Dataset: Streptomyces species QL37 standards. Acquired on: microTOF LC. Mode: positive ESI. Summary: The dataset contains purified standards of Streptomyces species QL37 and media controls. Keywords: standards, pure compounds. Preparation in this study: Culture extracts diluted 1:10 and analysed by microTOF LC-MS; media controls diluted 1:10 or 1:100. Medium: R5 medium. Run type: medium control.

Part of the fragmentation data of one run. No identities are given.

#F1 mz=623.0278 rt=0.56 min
125.987	87
204.972	98
245.938	93
247.930	83
248.971	90
267.944	77
269.944	96
274.930	85
287.950	143
289.948	150
290.930	71
309.948	68
311.948	79
329.964	111
331.956	203
351.960	167
353.959	81
393.970	264
413.979	115
415.970	148
455.985	255
475.995	173
477.989	346
478.990	75
540.007	999
541.009	84
558.021	289
623.030	705

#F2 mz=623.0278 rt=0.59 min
125.992	66
204.975	79
245.939	88
267.943	69
269.942	106
274.936	68
287.947	126
289.948	103
290.930	98
291.945	74
311.953	66
329.963	73
331.955	171
333.949	70
351.962	98
373.963	74
391.976	68
393.969	242
413.978	163
415.973	129
455.987	186
475.995	220
477.988	505
478.987	65
540.006	999
541.003	121
558.016	333
623.031	848

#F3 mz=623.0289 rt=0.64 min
204.975	67
245.944	80
247.930	67
269.939	104
285.952	61
287.948	96
289.946	107
290.930	107
291.942	73
311.949	71
329.960	85
331.955	171
333.951	61
351.956	115
353.952	62
393.973	250
395.963	66
413.976	178
415.971	171
455.986	186
457.985	61
475.993	254
477.990	456
478.988	61
540.005	999
541.010	167
558.016	309
623.029	900

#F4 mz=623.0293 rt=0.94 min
125.989	78
204.974	71
245.936	74
267.945	81
269.939	88
274.932	99
287.947	71
289.945	136
290.929	124
311.947	71
329.961	89
331.955	163
351.961	128
352.949	60
353.955	71
373.965	61
393.970	254
395.964	79
413.973	179
415.971	190
455.986	233
457.979	86
475.995	219
477.987	433
540.005	999
541.005	145
558.014	274
623.029	736

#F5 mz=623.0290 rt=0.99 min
125.989	60
204.972	76
245.939	83
247.933	79
267.941	66
269.941	94
274.933	82
287.949	82
289.948	128
290.930	92
291.937	61
311.946	61
329.956	64
331.955	179
349.963	60
351.959	89
393.970	243
413.976	162
415.972	114
455.986	191
457.984	61
475.993	209
477.988	315
478.984	59
540.006	999
541.007	120
558.016	275
623.031	741

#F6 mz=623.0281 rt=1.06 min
125.991	87
204.973	66
245.937	88
246.925	64
247.936	58
269.943	68
287.948	88
289.944	135
290.927	112
291.941	67
311.948	87
329.959	74
331.956	215
333.948	72
351.962	98
353.956	86
373.962	65
393.971	210
413.978	183
415.970	142
455.984	251
457.982	75
475.993	202
477.988	429
540.005	999
541.010	112
558.014	340
623.028	778

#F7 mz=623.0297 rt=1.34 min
245.938	75
247.932	82
267.940	65
269.938	78
274.935	82
287.947	93
289.948	133
290.932	100
291.940	73
311.948	62
329.960	70
331.954	183
333.948	74
349.966	60
351.963	93
353.956	65
373.965	74
393.972	250
413.975	146
415.973	132
455.985	227
457.980	67
475.994	228
477.987	406
540.006	999
541.011	117
558.018	295
623.030	764

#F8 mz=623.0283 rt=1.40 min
125.988	60
245.936	92
247.932	91
267.943	85
269.941	102
274.932	83
285.959	61
287.949	92
289.944	121
290.926	81
329.961	74
331.953	177
351.957	118
353.956	91
373.968	83
393.971	222
411.983	72
413.976	221
415.970	128
455.988	174
457.986	83
475.992	178
477.986	382
478.987	64
540.006	999
541.007	148
558.017	317
623.031	868

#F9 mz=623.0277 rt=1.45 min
125.990	71
204.973	66
245.939	97
247.939	88
267.943	79
269.938	122
285.950	62
287.947	95
289.946	176
290.929	66
309.956	60
311.950	76
329.962	89
331.952	195
349.961	55
351.959	121
393.970	237
413.978	133
415.973	130
455.983	172
457.983	71
475.995	181
477.989	399
478.990	56
540.005	999
541.006	167
558.018	308
623.031	817

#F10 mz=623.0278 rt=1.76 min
204.975	70
243.939	67
245.941	142
247.936	70
267.943	80
269.943	122
274.934	77
289.945	155
290.927	109
291.940	76
292.927	103
311.950	113
329.960	93
331.952	190
351.960	135
353.957	73
393.970	255
413.975	193
415.971	165
455.988	200
457.984	67
475.993	263
477.988	528
478.989	71
540.007	999
541.009	146
558.016	403
623.028	975

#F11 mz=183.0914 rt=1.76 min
111.978	20
115.052	215
123.016	32
124.019	62
125.032	38
126.031	43
129.994	41
131.974	37
136.021	111
137.027	36
142.061	57
143.058	24
152.016	54
154.066	36
164.017	169
165.024	23
168.069	116
181.074	24
183.093	999

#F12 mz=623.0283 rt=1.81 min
125.991	85
204.973	62
245.941	69
247.935	60
267.942	80
269.938	100
274.934	68
287.947	106
289.947	146
290.930	92
291.944	76
311.948	77
329.957	103
331.952	170
351.959	140
353.961	63
393.970	238
395.966	66
413.977	163
415.972	153
455.984	172
475.994	183
477.989	436
478.990	68
540.005	999
541.008	113
558.016	250
623.030	724

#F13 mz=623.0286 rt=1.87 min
125.992	114
245.937	105
247.938	64
267.942	65
269.938	114
274.934	59
287.948	101
289.946	124
290.928	116
291.943	71
311.950	72
329.958	61
331.954	216
351.960	113
353.959	69
373.963	61
393.972	227
413.974	205
415.968	188
455.981	218
457.987	88
475.992	250
477.989	400
478.988	85
540.005	999
541.009	132
558.018	313
623.029	904

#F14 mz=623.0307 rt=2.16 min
245.937	97
247.933	62
265.944	64
269.940	75
274.929	72
287.947	87
289.945	114
290.931	69
291.944	71
311.949	69
329.962	81
331.953	161
333.947	60
351.962	81
353.952	64
373.964	66
393.968	238
413.978	206
415.972	157
455.987	188
475.993	208
477.988	415
478.979	69
540.006	999
541.008	151
558.015	276
559.018	59
623.030	754

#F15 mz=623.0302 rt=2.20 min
125.988	88
204.973	65
245.935	72
247.933	79
267.946	88
269.938	77
274.935	60
287.950	56
289.945	154
290.926	99
311.947	63
329.961	68
331.953	202
333.949	55
351.960	178
352.951	75
353.957	58
393.972	244
413.978	157
415.973	104
455.985	202
457.984	60
475.992	215
477.991	454
540.005	999
541.008	138
558.018	271
623.029	759

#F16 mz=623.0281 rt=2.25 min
125.988	69
204.975	78
243.940	65
245.937	86
247.932	67
267.947	71
269.938	96
274.935	123
287.948	108
289.946	148
290.931	105
311.948	72
329.961	89
331.956	163
351.961	152
353.959	65
393.970	245
395.962	65
413.978	183
415.970	188
455.986	211
457.983	63
475.994	282
477.987	447
540.007	999
541.008	143
558.017	403
623.029	901

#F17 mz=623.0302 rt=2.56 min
125.989	109
243.939	51
245.939	100
247.932	75
267.941	91
269.938	84
274.933	53
287.943	99
288.936	59
289.945	129
290.926	98
291.941	52
292.924	61
311.948	77
331.952	184
351.956	105
373.960	55
393.970	241
413.978	164
415.971	137
455.983	243
457.987	76
475.991	211
477.988	426
540.006	999
541.010	116
558.015	278
623.029	768

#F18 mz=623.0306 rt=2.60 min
125.988	91
204.976	74
245.941	81
247.932	94
267.944	86
269.940	80
274.934	86
287.950	83
289.947	119
290.930	87
291.943	76
311.953	61
331.956	172
351.961	118
353.955	55
373.965	64
393.970	220
413.978	159
415.971	143
455.988	191
457.985	79
475.993	192
477.988	419
540.006	999
541.007	121
558.018	299
559.021	57
623.030	699

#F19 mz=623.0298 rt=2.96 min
125.989	71
245.936	95
246.926	58
247.931	81
269.940	110
274.932	77
287.950	63
289.949	119
290.931	90
291.942	68
311.948	91
329.959	68
331.956	173
351.960	106
353.953	69
393.968	289
395.964	76
413.976	199
415.971	153
455.985	180
457.979	91
475.993	251
477.988	404
540.005	999
541.014	122
558.015	357
559.015	59
623.028	922

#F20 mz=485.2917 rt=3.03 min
145.099	51
209.128	107
227.159	96
250.136	98
265.111	94
277.205	107
296.208	59
318.218	70
319.253	115
320.277	65
323.096	53
327.145	63
337.248	450
338.254	113
347.177	72
354.283	76
394.260	78
396.233	68
412.285	999
413.286	469
414.304	76
430.295	252
431.292	84
439.291	74
449.319	53
470.281	121
482.257	61
483.249	55

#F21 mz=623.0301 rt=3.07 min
125.988	110
204.972	68
245.943	67
247.931	68
267.943	68
269.939	109
274.933	123
287.951	89
289.947	136
290.928	86
291.945	67
309.955	56
329.961	71
331.954	195
351.961	131
353.959	69
373.964	52
393.970	253
413.979	173
415.973	110
455.986	167
475.995	210
477.988	423
478.987	53
540.006	999
541.011	110
558.018	307
623.031	772

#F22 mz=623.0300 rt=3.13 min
125.990	140
204.977	64
245.938	95
247.932	93
267.937	72
269.936	124
274.933	98
287.950	110
289.946	183
290.931	102
291.940	94
311.952	88
329.960	86
331.952	179
351.963	117
353.962	69
373.965	80
393.969	267
413.975	214
415.974	161
455.987	256
457.981	95
475.994	207
477.989	472
540.004	999
541.009	131
558.017	321
623.031	881

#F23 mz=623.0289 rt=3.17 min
125.990	58
212.918	65
243.943	58
245.939	73
267.944	85
269.941	90
274.935	83
287.951	99
289.947	109
290.929	84
311.947	73
329.961	70
331.952	156
333.945	58
351.965	92
353.957	73
393.970	242
395.965	54
413.979	171
415.969	145
455.985	215
457.980	70
475.993	175
477.988	424
540.005	999
541.007	122
558.015	298
623.029	667

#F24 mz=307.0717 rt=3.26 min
169.044	32
178.060	44
205.078	337
206.076	125
209.030	46
211.049	51
233.066	282
235.128	43
252.086	41
261.069	324
262.073	120
279.080	999
280.077	164
289.054	43
307.069	41

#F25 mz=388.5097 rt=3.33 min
107.083	23
119.083	28
133.095	83
147.117	27
159.118	29
161.133	53
173.135	37
193.128	24
199.149	25
201.166	23
207.139	38
213.163	131
215.176	26
227.172	44
241.195	44
245.148	53
247.169	29
254.211	24
255.205	34
259.168	55
261.183	31
309.265	36
313.206	33
319.247	34
337.251	91
355.262	999
356.267	129
373.278	41

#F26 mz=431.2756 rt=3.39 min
91.050	186
105.072	153
107.088	144
109.100	321
119.085	366
121.098	314
133.100	222
145.104	180
147.112	316
149.130	189
158.081	168
159.116	255
189.127	144
201.161	380
211.147	245
213.161	335
214.161	140
215.178	409
227.176	142
239.184	362
254.210	270
255.207	158
257.192	142
321.257	681
339.271	836
340.271	281
414.299	999
431.280	439

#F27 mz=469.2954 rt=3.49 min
158.083	41
187.136	42
189.125	38
199.147	47
203.150	49
215.170	64
243.208	138
251.188	58
252.160	39
271.167	64
311.115	73
318.217	117
321.267	103
339.270	442
340.274	112
358.207	41
385.176	46
397.286	64
414.299	999
415.301	328
416.301	82
433.304	47
452.255	62
453.223	67
454.290	138
455.267	49
460.294	68
467.277	38

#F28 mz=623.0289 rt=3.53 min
245.939	95
247.933	86
248.978	80
267.943	95
269.939	94
274.935	95
287.947	108
289.947	135
290.929	119
291.936	89
311.951	80
329.954	82
331.958	219
351.961	131
352.943	93
353.959	91
373.965	93
393.971	236
413.977	161
415.972	152
455.986	228
457.983	110
475.991	224
477.991	458
540.004	999
541.007	133
558.017	368
623.029	832

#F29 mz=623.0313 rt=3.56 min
125.989	95
204.973	65
245.940	113
247.934	64
267.945	73
269.941	81
274.934	119
287.952	112
289.948	100
290.931	93
291.937	80
311.948	101
329.959	83
331.956	225
333.949	72
351.961	106
393.971	343
413.976	193
415.969	152
455.989	216
457.980	78
475.994	245
477.989	442
478.989	82
540.005	999
541.011	128
558.016	358
623.030	865

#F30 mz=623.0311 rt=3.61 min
125.990	75
204.973	59
245.939	107
248.980	69
267.944	65
269.944	118
274.931	67
287.948	92
289.945	90
290.931	90
291.942	66
311.952	62
331.954	180
333.950	88
349.966	66
351.963	98
393.970	338
413.977	167
415.972	145
455.986	186
457.981	89
475.994	195
477.988	481
478.988	59
540.005	999
541.008	110
558.018	386
623.030	793

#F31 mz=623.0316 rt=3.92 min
125.989	63
206.969	63
246.925	74
247.932	69
269.939	85
274.936	102
287.945	110
289.950	149
290.929	87
291.939	92
311.951	75
329.959	81
331.953	183
349.967	62
351.961	132
393.973	269
395.967	63
413.978	171
415.976	154
455.988	213
457.986	59
475.993	169
477.990	435
478.982	59
540.006	999
541.005	132
558.014	317
623.032	843

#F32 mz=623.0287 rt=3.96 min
125.988	80
212.914	62
245.940	92
247.933	70
269.941	76
274.932	70
287.948	88
288.932	53
289.950	103
290.927	101
291.941	71
292.928	68
329.958	79
331.953	199
351.961	104
352.945	63
353.954	71
393.971	216
413.975	138
415.973	126
455.987	140
457.978	88
475.992	211
477.988	419
540.006	999
541.009	80
558.016	306
623.030	749

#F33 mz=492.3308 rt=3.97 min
93.065	32
158.083	39
175.137	31
184.074	115
189.132	32
201.167	77
211.144	80
213.168	58
215.174	78
224.128	31
229.173	33
231.171	34
243.190	37
245.188	45
257.187	58
279.209	47
280.198	36
304.186	50
306.204	35
318.205	50
321.259	312
322.261	81
335.166	39
339.271	350
340.273	159
414.299	999
415.303	267
490.300	40

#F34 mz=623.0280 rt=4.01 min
125.990	66
204.971	72
245.939	96
247.933	57
269.941	72
274.934	96
287.945	83
289.948	123
290.928	76
292.922	79
311.947	63
329.963	69
331.957	206
333.949	73
349.969	58
351.961	113
353.960	77
393.970	278
413.979	168
415.970	181
455.985	187
457.985	60
475.991	218
477.989	485
540.006	999
541.007	126
558.016	263
623.029	851

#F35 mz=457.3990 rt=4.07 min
97.105	12
99.039	14
112.075	50
114.083	14
116.069	131
117.078	19
158.081	69
177.169	9
217.154	12
228.048	9
282.282	26
300.290	14
334.295	20
336.335	12
354.340	10
355.323	20
380.311	184
381.322	31
382.323	13
391.149	12
398.327	307
399.331	95
400.326	10
409.154	10
410.175	11
413.414	14
439.376	13
457.400	999

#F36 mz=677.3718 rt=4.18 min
193.012	11
266.149	20
267.149	13
293.043	11
345.203	14
347.175	98
347.682	31
348.178	11
349.068	12
357.181	9
366.147	8
375.169	13
383.208	7
437.196	13
439.376	10
481.282	9
512.299	9
515.319	152
516.320	40
517.306	16
677.373	999

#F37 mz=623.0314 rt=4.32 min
125.988	136
204.975	68
243.942	73
245.943	94
247.935	88
267.946	85
269.941	85
274.928	76
287.950	70
289.949	103
290.926	102
292.922	71
311.951	84
331.954	146
351.958	129
393.970	240
413.979	164
415.976	122
455.987	272
457.980	87
475.994	191
477.988	446
478.989	66
540.006	999
541.009	124
558.016	290
559.026	68
623.028	829

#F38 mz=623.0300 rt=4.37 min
125.989	81
245.943	116
247.936	80
267.942	79
274.934	80
287.949	108
289.946	127
290.926	99
291.941	73
309.947	72
329.960	91
331.953	207
349.963	58
351.962	119
353.955	79
373.967	87
393.971	240
395.960	68
413.974	153
415.970	147
455.986	186
457.983	60
475.995	230
477.988	381
540.006	999
541.009	155
558.018	337
623.029	755

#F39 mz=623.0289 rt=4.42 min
125.989	96
245.934	113
247.936	60
267.946	79
269.940	69
274.932	88
287.949	87
289.946	112
290.929	134
291.942	90
309.946	66
311.949	79
329.959	106
331.953	191
333.952	73
351.958	133
393.969	299
413.981	146
415.974	176
416.962	69
455.986	191
457.982	79
475.996	190
477.988	496
540.006	999
541.012	150
558.020	303
623.030	715

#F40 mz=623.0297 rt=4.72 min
204.972	69
245.941	95
246.927	68
247.935	65
269.940	106
274.936	113
287.946	108
289.951	127
290.930	96
311.943	69
329.959	89
331.955	225
333.955	84
351.963	118
352.947	68
373.970	76
393.969	301
413.980	173
415.972	167
416.958	86
455.984	246
457.986	83
475.991	237
477.988	482
540.004	999
541.010	143
558.014	279
623.031	958

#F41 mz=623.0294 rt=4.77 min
204.977	74
245.945	92
267.944	77
269.945	104
274.932	69
287.948	141
289.947	151
290.927	103
309.954	73
311.945	79
329.961	98
331.954	174
333.953	77
349.967	72
351.956	114
393.971	228
395.964	82
413.974	201
415.974	179
455.988	200
457.982	69
475.991	232
477.988	453
478.988	82
540.006	999
541.007	142
558.018	310
623.030	879

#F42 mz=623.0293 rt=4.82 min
125.988	80
186.961	64
245.940	107
247.934	72
269.941	94
274.935	76
287.945	119
289.946	110
290.932	82
291.940	67
309.954	65
311.950	68
331.954	190
351.960	121
352.949	64
353.961	63
393.970	227
413.978	151
415.971	151
455.982	240
457.989	80
475.991	270
477.988	412
478.987	65
540.005	999
541.010	112
558.017	317
623.031	800

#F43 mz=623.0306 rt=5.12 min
125.988	116
245.938	97
247.932	110
269.941	143
274.935	102
287.945	112
289.943	151
290.929	112
292.922	75
311.950	95
329.962	72
331.955	166
333.946	75
351.958	200
353.960	85
391.979	72
393.969	305
413.973	132
415.970	123
455.987	252
457.982	72
475.992	236
477.989	439
478.990	120
540.007	999
541.010	174
558.016	304
623.030	881

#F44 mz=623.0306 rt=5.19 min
125.990	98
245.934	113
247.933	134
269.944	113
274.935	113
287.947	197
288.937	79
289.946	126
290.926	103
291.945	73
309.948	84
311.952	80
329.958	88
331.952	180
351.960	110
353.960	83
373.960	74
393.972	209
413.984	153
415.972	142
455.984	228
475.993	244
477.988	472
478.982	80
540.004	999
541.006	113
558.014	451
623.028	845

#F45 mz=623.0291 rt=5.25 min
125.989	56
191.960	48
245.937	82
247.932	71
269.944	113
274.928	52
287.950	59
289.945	114
290.933	60
291.945	64
292.925	56
311.950	55
329.960	67
331.955	189
351.958	107
353.960	86
393.968	225
413.974	158
415.974	141
455.989	208
457.980	55
475.994	200
477.988	431
540.007	999
541.011	114
558.017	338
559.007	50
623.030	728

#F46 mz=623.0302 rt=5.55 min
125.990	63
204.975	83
243.943	66
245.936	114
247.933	80
267.943	63
269.940	83
274.932	76
285.952	67
287.949	123
289.948	122
290.927	130
309.951	72
331.953	185
351.962	131
353.956	90
393.971	315
395.972	71
413.977	191
415.973	171
455.985	195
457.977	67
475.992	282
477.990	458
540.007	999
541.017	107
558.018	333
623.031	800

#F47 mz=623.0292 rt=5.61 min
125.991	76
204.974	73
245.941	82
246.925	58
247.934	84
267.947	58
269.941	77
274.932	114
287.949	95
289.947	143
290.933	98
291.942	97
329.961	75
331.952	180
351.964	91
353.957	73
393.969	278
395.960	59
413.977	186
415.968	129
455.988	199
457.983	67
475.994	235
477.986	406
540.007	999
541.007	134
558.019	264
623.029	780

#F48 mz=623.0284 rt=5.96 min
125.988	60
186.962	55
245.937	116
246.920	66
247.936	71
269.939	69
274.935	90
287.949	79
289.945	111
290.928	75
291.936	67
309.952	61
311.949	65
329.960	59
331.953	184
351.960	119
373.963	58
393.971	233
395.964	55
413.978	169
415.968	110
455.984	190
475.992	219
477.989	416
540.005	999
541.011	108
558.016	316
623.029	698

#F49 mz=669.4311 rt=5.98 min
133.087	28
227.124	34
296.075	23
313.305	18
329.241	25
397.220	66
398.243	38
415.230	25
473.265	32
575.491	26
588.382	30
622.029	40
666.535	46
666.930	26
669.433	999

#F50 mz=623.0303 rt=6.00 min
245.940	82
247.932	73
267.943	73
269.940	104
274.930	66
287.950	83
289.946	127
290.927	100
309.950	61
311.950	79
329.960	76
331.953	165
333.945	58
351.961	126
353.958	70
373.966	59
393.969	272
413.980	214
415.972	164
455.985	244
457.981	58
475.995	206
477.988	472
478.991	57
540.005	999
541.008	120
558.017	310
623.030	895

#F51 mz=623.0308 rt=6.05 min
125.991	70
245.939	73
267.947	69
269.939	120
274.930	77
287.952	100
289.949	104
290.932	77
291.940	68
292.924	71
309.958	63
329.958	98
331.952	196
333.955	78
351.961	107
373.963	73
393.972	313
395.968	76
413.976	158
415.974	142
455.985	185
457.982	79
475.994	165
477.990	494
540.005	999
541.009	140
558.016	404
623.028	917
